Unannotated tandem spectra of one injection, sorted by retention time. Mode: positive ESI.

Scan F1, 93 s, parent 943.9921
strong (>30%): 283.1022 314.0811 325.0979 382.0134 395.4825 464.8731 515.1418 632.6673 670.5919 744.9980

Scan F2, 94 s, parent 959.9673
strong (>30%): 283.1068 957.9956
medium (5-30%): 284.1252 441.9223 480.4803 499.0496 524.9551 578.9568 645.1500 694.1669

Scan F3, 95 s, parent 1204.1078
strong (>30%): 283.1064 943.9868
medium (5-30%): 251.0899 460.8017 602.5261 644.2154 712.9546 844.1367 944.9969 1005.9714

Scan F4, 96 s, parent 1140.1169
strong (>30%): 943.9934
medium (5-30%): 217.0989 283.1001 598.6573 607.6943 667.5140 735.1385 767.4093 922.0084 945.0017

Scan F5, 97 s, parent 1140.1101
strong (>30%): 943.9933
medium (5-30%): 217.1034 251.0829 630.6882 650.6206 675.0175 763.4989 923.0106 944.9884 1126.4614

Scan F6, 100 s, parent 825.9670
strong (>30%): 825.9697
medium (5-30%): 296.1176 385.3390 543.0621 572.5700 619.1327 627.2127 694.0071 819.8279 822.0168

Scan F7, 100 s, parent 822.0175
strong (>30%): 251.0871 267.1256 282.0993 346.7671 415.0246 421.0596 458.3097 554.0353 574.0186 659.6056

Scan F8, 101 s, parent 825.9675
strong (>30%): 825.9703
medium (5-30%): 197.1156 358.0648 411.8634 472.8280 474.0354 557.9654 607.9842 635.0444 822.0134

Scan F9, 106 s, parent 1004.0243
strong (>30%): 943.9948
medium (5-30%): 499.0027 620.9005 661.9512 681.3596 717.5170 734.8567 768.5995 944.1508 944.9793

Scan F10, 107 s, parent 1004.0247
strong (>30%): 433.4973 660.8748 735.3719 922.0314 943.9774 944.9830
medium (5-30%): 242.1045 546.7219 642.8857 751.8640

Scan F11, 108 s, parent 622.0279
strong (>30%): 622.0332
medium (5-30%): 224.8294 459.1751 524.2390 540.0087 551.0599 554.0981 558.0071 559.0908 573.1606

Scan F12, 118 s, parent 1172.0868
strong (>30%): 943.9904
medium (5-30%): 251.0730 382.2279 643.6653 653.9794 838.6858 944.9744 945.9801 1005.0810 1010.8521

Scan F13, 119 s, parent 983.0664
strong (>30%): 922.0129
medium (5-30%): 259.9463 327.1256 355.0817 505.8436 607.8996 789.9951 923.0056 940.9656 944.0035

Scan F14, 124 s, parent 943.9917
strong (>30%): 943.9981
medium (5-30%): 259.9391 368.9733 463.0140 498.4939 507.4927 521.9700 586.0599 600.7263 711.5652

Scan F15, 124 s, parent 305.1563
strong (>30%): 305.1536
medium (5-30%): 184.1127 213.0832 238.0768 303.0651
weak (<5%): 285.2896

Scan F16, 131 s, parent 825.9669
strong (>30%): 825.9677
medium (5-30%): 286.9760 521.0122 603.0735 657.1757 681.6373 710.9483 712.9730 823.0045 823.8770

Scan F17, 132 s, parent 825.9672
strong (>30%): 825.9701
medium (5-30%): 240.9360 332.1151 354.0190 427.1392 582.5704 603.5005 646.2215 656.5706 822.0064

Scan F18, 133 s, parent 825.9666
strong (>30%): 825.9605
medium (5-30%): 334.0369 367.1249 423.1235 452.5306 520.2445 529.2278 646.1841 664.8724 786.5005

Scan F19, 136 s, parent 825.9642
strong (>30%): 825.9630
medium (5-30%): 231.1202 297.8887 419.1837 427.0637 438.0114 462.9071 630.2357 646.1718 803.2079

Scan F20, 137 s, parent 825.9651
strong (>30%): 825.9678
medium (5-30%): 188.0832 255.0782 421.1395 449.0436 451.1762 524.6760 550.5543 559.0991 822.0068

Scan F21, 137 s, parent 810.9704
strong (>30%): 188.0892 218.0668 405.1514 421.1427 608.2297
medium (5-30%): 189.0959 200.0525 423.1619 609.2332 610.2394

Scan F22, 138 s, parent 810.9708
strong (>30%): 188.0905 218.0656 421.1397 608.2320 609.2281
medium (5-30%): 170.0808 204.0871 405.1477 423.1619 610.2344

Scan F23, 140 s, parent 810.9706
strong (>30%): 188.0903 218.0650 405.1491 421.1446 608.2298 609.2313
medium (5-30%): 204.0860 236.0729 422.1457 423.1598

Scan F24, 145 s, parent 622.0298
strong (>30%): 540.0063 622.0304
medium (5-30%): 314.9865 328.1151 380.1214 394.0482 412.0942 464.8677 539.9594 558.0352

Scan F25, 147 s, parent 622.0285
strong (>30%): 622.0277
medium (5-30%): 189.1254 307.1557 321.9964 341.1709 375.1013 382.9480 423.2126 456.8907 559.0887

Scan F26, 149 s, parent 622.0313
strong (>30%): 622.0297
medium (5-30%): 250.0712 326.0393 337.1855 359.2428 373.1569 479.5835 521.0941 523.0839 540.0060

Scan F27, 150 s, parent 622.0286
strong (>30%): 622.0225
medium (5-30%): 281.1585 318.0508 399.9608 456.0005 477.9980 497.8221 515.1326 540.0112 566.0797

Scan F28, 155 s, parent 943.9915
strong (>30%): 943.9878
medium (5-30%): 246.1161 301.0798 474.1343 564.3341 577.7808 661.0978 677.9849 710.9666 778.2625

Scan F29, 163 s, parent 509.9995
strong (>30%): 213.1201
medium (5-30%): 214.1264 215.0640 291.0587 295.0139 301.0769 304.0628 312.2001 378.1234 379.4657

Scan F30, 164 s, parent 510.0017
strong (>30%): 213.1231
medium (5-30%): 199.1432 214.1257 274.9730 287.0706 298.2113 312.1913 330.9725 433.4811 445.0703

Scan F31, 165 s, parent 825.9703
strong (>30%): 825.9615
medium (5-30%): 212.9245 428.1111 442.1721 466.7822 494.0601 518.9999 598.2057 653.5046 822.0186

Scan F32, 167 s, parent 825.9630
strong (>30%): 825.9648
medium (5-30%): 294.0183 362.1732 380.3061 405.4627 419.9498 473.1264 559.1360 574.1216 679.1405

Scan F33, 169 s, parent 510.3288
strong (>30%): 199.1427 213.1224
medium (5-30%): 214.1249 235.0427 244.0798 349.1277 386.4752 389.0381 395.9988 462.4971

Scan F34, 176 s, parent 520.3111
strong (>30%): 209.1271 213.1215
medium (5-30%): 303.1339 307.1178 312.9649 313.0970 329.0699 348.0035 379.0605 441.1622

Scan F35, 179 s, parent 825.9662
strong (>30%): 825.9625
medium (5-30%): 347.0558 431.0130 453.0868 486.1833 571.9171 587.0723 625.2192 645.5765 693.9403

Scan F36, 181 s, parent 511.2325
strong (>30%): 267.1084
medium (5-30%): 184.0859 199.0727 216.1480 244.1212 272.0395 300.1018 313.1550 339.0623 390.1273

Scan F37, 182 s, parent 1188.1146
strong (>30%): 267.1107 943.9957
medium (5-30%): 268.1134 772.4616 787.3974 944.9781 945.0259 946.0204
weak (<5%): 829.3101 924.0132

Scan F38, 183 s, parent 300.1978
strong (>30%): 202.1048 216.1223 239.0848
medium (5-30%): 167.9943 185.1696 217.1258 240.0846 283.1071 285.1842 286.1005

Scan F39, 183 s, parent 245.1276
strong (>30%): 172.1104 173.1139 217.1324 228.1035 245.1279
medium (5-30%): 170.0929 189.1371 200.1050 207.1097 218.1344

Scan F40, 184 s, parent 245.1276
strong (>30%): 172.1129 217.1327 245.1265
medium (5-30%): 170.0943 173.1181 199.1183 200.1130 218.1336 227.1123 228.1037

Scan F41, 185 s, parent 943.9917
strong (>30%): 943.9920
medium (5-30%): 357.0501 368.9695 377.1883 424.4698 532.9126 556.2652 594.2190 657.9572 776.6831

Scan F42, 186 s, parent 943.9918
strong (>30%): 943.9935
medium (5-30%): 275.1042 424.4696 451.9823 475.1387 480.4739 556.2773 578.2460 664.2020 698.5215

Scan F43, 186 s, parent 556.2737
strong (>30%): 556.2729
medium (5-30%): 362.1694 441.2138 459.2214 460.2191
weak (<5%): 235.1014 261.1004 329.6548 351.2076 529.2695

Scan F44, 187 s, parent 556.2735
strong (>30%): 556.2720
medium (5-30%): 459.2250 460.2188
weak (<5%): 235.1026 301.1413 316.1660 344.1576 348.1771 362.1646 528.2700

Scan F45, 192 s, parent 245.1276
strong (>30%): 172.1105 217.1327 245.1284
medium (5-30%): 170.0990 173.1149 199.1199 218.1354 219.1349 228.1026 229.1091

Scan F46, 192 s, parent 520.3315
strong (>30%): 183.1502 205.0821 213.1264 245.1308 257.0563 277.0790 319.1303 367.1277 379.9162 413.2247

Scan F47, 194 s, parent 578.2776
strong (>30%): 332.1256 350.1293
medium (5-30%): 201.1304 203.0552 208.1296 231.1313 236.1143 333.1282 546.2892 558.2404

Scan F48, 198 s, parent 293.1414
strong (>30%): 271.1300 293.1411
medium (5-30%): 209.1164 216.1219 233.0687 249.0865 251.0844 273.1216 277.0950 278.0966

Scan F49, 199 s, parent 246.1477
strong (>30%): 228.1361 237.1411 246.1478
medium (5-30%): 210.1402 219.1314 225.1368 228.2578 238.1454 239.1503
weak (<5%): 215.7485

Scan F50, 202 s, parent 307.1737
strong (>30%): 198.0563 200.1395 209.1276 223.0951 225.1208 240.1135 241.0982 254.0730 296.1278 305.1734

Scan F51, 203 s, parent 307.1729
strong (>30%): 164.9775 188.0694 203.1543 209.1256 215.0898 219.0733 231.1484 243.1266 252.9500 305.1525

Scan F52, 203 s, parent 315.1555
strong (>30%): 293.1424 315.1549
medium (5-30%): 175.0743 216.1123 233.0647 251.0777 258.0877 271.1274 277.0945 294.1495

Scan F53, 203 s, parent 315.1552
strong (>30%): 293.1410 315.1559
medium (5-30%): 218.0977 233.0689 240.1115 258.0854 271.1320 277.0920 283.0847 294.1388

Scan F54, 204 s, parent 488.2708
strong (>30%): 215.1376 240.0947 256.1239 258.1099
medium (5-30%): 185.1676 213.0812 259.1086 276.1161 347.1937 425.2485

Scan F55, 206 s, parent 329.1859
strong (>30%): 191.1517 193.0740 218.0894 220.0910 231.0692 245.0414 272.9682 282.1975 301.0923 312.1101

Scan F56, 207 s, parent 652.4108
strong (>30%): 177.1115 221.1353 281.1643 289.0592 379.1288 428.5273 510.5879 517.5651 553.1448 615.3006

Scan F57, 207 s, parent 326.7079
strong (>30%): 180.9261 194.7654 213.0918 222.0974 236.0890 266.0849 270.9547 309.1264 314.1155 325.1624

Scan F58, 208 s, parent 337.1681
strong (>30%): 337.1702
medium (5-30%): 196.0893 256.2613 262.1205 277.0871 283.9409 296.9428 315.1555 321.1176
weak (<5%): 217.1697

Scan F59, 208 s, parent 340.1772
strong (>30%): 206.0526 243.0860 254.0262 278.1133 281.2614 295.1243 332.1574 337.1710 337.6728 338.2417

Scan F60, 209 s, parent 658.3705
strong (>30%): 658.3725
medium (5-30%): 326.7162 330.8089 355.0984 449.1582 461.0046 470.9438 514.9798 528.5682 536.1315

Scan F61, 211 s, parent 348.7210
strong (>30%): 189.0905 199.1037 230.0627 263.0771 288.9937 301.9922 309.1718 317.1362 339.1471 347.0936

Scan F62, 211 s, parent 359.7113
strong (>30%): 262.1274 277.0932 337.1660
medium (5-30%): 196.0792 202.1096 216.1199 227.1043 240.1097 271.1275 306.1508

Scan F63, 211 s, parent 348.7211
strong (>30%): 207.9795 212.0421 217.1091 243.0110 243.0961 247.0734 263.1402 277.0902 321.1208 347.1693

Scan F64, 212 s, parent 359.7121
strong (>30%): 216.1242 277.0926 315.1554 337.1682 337.6656
medium (5-30%): 189.0378 202.1051 218.0987 250.1542 251.0816

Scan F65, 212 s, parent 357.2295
strong (>30%): 202.1067 216.1205
medium (5-30%): 196.0827 217.1272 228.1240 247.0355 277.0850 337.1667 337.6689 354.2167

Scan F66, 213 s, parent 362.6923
strong (>30%): 182.0103 200.0009 205.1212 266.1159 278.1306 281.0925 305.1312 317.2016 326.1051 344.1525

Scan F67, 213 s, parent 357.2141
strong (>30%): 202.1060 216.1214 245.1514 324.2217
medium (5-30%): 217.1293 221.9349 250.1507 250.9022 337.1702 355.1909

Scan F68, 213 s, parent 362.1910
strong (>30%): 228.1145 247.0837 263.1362 284.3005 303.1679 308.9516 321.1166 323.1252 349.2333 360.6864

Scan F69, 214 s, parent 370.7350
strong (>30%): 179.0832 193.0948 206.1775 270.0672 288.9611 312.2164 327.1613 338.1689 349.1775 354.2113

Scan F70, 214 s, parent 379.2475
strong (>30%): 116.0021 218.1010 281.0389 284.1414 303.1362 321.1182 337.1690 337.6652 359.1863 365.1435

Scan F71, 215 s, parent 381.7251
strong (>30%): 233.0687 240.1095 251.0818 262.1228 277.0908 359.1850 359.6823
medium (5-30%): 207.0506 284.1418 288.1501

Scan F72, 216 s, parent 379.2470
strong (>30%): 359.1837
medium (5-30%): 174.0728 185.1097 221.1349 240.1215 249.1151 272.9063 281.0462 337.1756 360.1799

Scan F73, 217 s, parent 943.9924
strong (>30%): 943.9937
medium (5-30%): 193.0824 429.0814 511.9097 635.1751 699.0751 718.2754 775.6840 783.6174 797.7827

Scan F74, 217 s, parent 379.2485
strong (>30%): 183.1487 207.1078 220.1364 233.0667 240.1193 258.1154 264.9804 303.1364 306.1591 359.1779

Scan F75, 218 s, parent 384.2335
strong (>30%): 183.1475 205.1288
medium (5-30%): 184.1501 186.1468 186.2012 203.1167 283.1217 296.8962 308.2113 325.9447

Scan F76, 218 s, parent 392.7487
strong (>30%): 184.1322 208.1335 213.1452 233.1272 247.0900 258.1144 261.1283 281.0772 286.1295 337.2187

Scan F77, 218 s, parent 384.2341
strong (>30%): 183.1475 205.1306
medium (5-30%): 178.1182 184.1542
weak (<5%): 166.0921 183.1949 202.1230 262.9542 326.2151 368.1841

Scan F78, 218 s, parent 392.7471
strong (>30%): 205.1231 212.1009 235.1167 281.0385 282.0383 287.1401 294.0242 322.1854 349.1457 349.1826

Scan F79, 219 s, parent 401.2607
strong (>30%): 177.1080 218.0987 233.0690 262.1259 321.1229 331.1710 375.1975 381.1932 381.6911 391.1881

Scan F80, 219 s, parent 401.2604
strong (>30%): 177.1155 196.0837 221.1047 251.0839 261.1009 262.1237 281.0440 284.1406 381.1895 381.6928

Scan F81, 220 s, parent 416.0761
strong (>30%): 191.0656 281.0397
medium (5-30%): 180.9861 192.0643 203.0574 221.0958 235.1193 281.1165 282.0476 371.1702

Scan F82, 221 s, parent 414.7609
strong (>30%): 281.0414
medium (5-30%): 184.1404 192.0632 203.1088 283.0569 283.1313 301.9406 322.9222 340.0883 341.2247

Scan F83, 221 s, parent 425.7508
strong (>30%): 403.2099
medium (5-30%): 196.0803 240.1174 263.1068 271.1307 297.1331 370.2628 375.2019 393.2072 419.2262

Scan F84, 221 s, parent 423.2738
strong (>30%): 222.0532 250.0609 251.0882 255.0119 261.1250 262.1268 284.1396 293.9755 381.1949 403.2085

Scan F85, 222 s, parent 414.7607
strong (>30%): 177.1151 196.1225 243.0761 281.0415 283.0576 301.0601 303.1081 303.1360 347.1747 391.1943

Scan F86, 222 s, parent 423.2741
strong (>30%): 177.1108 221.1440 240.1092 262.1245 403.2036 403.7065
medium (5-30%): 196.0844 301.1198 375.2040 419.2236

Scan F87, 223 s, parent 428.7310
strong (>30%): 428.7318
medium (5-30%): 263.1232 331.1833 425.7260 426.2290 426.7223
weak (<5%): 266.1170 281.0984 365.1540 426.2623

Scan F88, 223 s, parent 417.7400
strong (>30%): 195.1053 205.1926 209.1283 242.0653 251.1853 267.1006 270.0541 275.1163 335.1506 351.1539

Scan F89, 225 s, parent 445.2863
strong (>30%): 177.1102 261.1389 403.7083 425.2249 425.7204 426.2216
medium (5-30%): 331.1862 371.0960 409.1772 422.0918

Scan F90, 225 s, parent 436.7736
strong (>30%): 177.1166 221.1409 229.1722 280.1678 284.9174 330.9282 347.1619 370.9457 391.1909 435.2319

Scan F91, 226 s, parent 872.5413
strong (>30%): 221.1364 307.1729 525.8711 654.0102 698.1751 749.3870 829.9875
medium (5-30%): 358.0334 511.3023 590.3185

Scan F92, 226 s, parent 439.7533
strong (>30%): 167.1169 215.1198 216.1217 287.0483 291.1549 325.1505 326.2125 334.9586 335.2243 406.2977

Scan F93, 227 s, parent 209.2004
strong (>30%): 209.1993

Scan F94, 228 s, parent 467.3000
strong (>30%): 221.1380 241.1334 259.1098 262.1233 287.1347 305.1612 425.2240 435.2206 447.2345 448.2426

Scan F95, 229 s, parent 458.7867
strong (>30%): 177.1101
medium (5-30%): 200.0951 221.1374 239.1397 261.1391 263.1509 285.0726 305.1602 360.2171 391.1947

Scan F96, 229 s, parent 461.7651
strong (>30%): 177.1074 196.1163 199.0895 221.1253 245.1113 263.1794 372.1594 416.2084 435.2133 444.2896

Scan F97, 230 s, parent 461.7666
strong (>30%): 262.1293 278.1374 283.1484 286.1576 291.9726 293.9127 301.0793 338.1762 375.2943 399.0853

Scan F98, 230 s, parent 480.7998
strong (>30%): 168.1073 177.1106 282.0895 393.2075
medium (5-30%): 233.1302 239.1558 350.9816 391.1901 437.0807 453.2534

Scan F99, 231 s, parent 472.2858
strong (>30%): 257.1793 295.1842 298.9436 329.2219 334.3181 339.0753 367.1328 415.1875 469.2486 469.7463

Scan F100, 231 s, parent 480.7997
strong (>30%): 177.1104
medium (5-30%): 221.1354 239.1452 243.1195 248.8059 283.1876 305.1505 325.1767 331.1742 393.2127

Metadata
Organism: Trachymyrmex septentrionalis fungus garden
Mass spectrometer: maXis
Run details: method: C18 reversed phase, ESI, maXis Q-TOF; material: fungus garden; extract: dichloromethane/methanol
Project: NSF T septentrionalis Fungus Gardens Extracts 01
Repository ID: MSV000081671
